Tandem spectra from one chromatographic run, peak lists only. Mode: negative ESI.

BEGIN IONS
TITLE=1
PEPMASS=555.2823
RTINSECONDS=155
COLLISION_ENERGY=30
225.008 9
555.285 999
END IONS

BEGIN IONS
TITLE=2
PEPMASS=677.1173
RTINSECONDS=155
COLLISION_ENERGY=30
555.278 999
555.295 551
565.128 386
569.162 150
597.155 60
639.149 41
641.148 425
641.179 123
677.124 879
END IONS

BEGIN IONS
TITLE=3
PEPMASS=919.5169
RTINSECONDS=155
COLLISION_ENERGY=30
673.341 7
916.570 6
919.523 999
END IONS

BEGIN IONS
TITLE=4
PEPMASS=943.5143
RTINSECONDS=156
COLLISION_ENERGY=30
397.129 6
655.328 6
907.538 14
943.518 999
END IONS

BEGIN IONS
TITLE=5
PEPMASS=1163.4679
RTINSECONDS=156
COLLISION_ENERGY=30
555.283 830
967.529 581
1163.474 999
END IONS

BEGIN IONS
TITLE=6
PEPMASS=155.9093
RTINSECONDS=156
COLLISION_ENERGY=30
61.990 999
END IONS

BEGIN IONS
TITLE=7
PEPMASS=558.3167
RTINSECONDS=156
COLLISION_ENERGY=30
227.003 40
283.261 388
422.986 59
508.341 999
508.381 69
522.252 288
END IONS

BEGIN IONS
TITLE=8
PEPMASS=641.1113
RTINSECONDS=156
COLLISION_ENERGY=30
253.093 955
531.159 184
558.292 189
558.312 189
605.188 591
623.162 999
END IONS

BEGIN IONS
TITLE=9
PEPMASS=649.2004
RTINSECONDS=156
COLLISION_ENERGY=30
356.989 71
535.167 92
613.232 999
END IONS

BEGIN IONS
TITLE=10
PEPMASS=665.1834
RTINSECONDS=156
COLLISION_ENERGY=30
256.923 123
372.961 651
372.978 89
390.974 999
593.232 75
613.284 152
629.171 154
629.196 862
629.217 883
665.191 158
END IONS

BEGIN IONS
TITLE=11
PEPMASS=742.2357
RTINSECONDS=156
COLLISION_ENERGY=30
134.047 999
531.167 384
607.184 570
END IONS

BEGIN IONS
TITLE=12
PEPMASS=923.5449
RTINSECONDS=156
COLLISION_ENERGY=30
397.135 7
633.343 10
887.572 17
920.620 6
923.552 999
END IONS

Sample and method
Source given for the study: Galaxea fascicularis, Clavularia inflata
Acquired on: ABI Sciex 6600 TripleTOF
Material: whole coral holobiont
Method: HILIC, negative mode
Time: 72 h
Treatment: control (27 °C)
Run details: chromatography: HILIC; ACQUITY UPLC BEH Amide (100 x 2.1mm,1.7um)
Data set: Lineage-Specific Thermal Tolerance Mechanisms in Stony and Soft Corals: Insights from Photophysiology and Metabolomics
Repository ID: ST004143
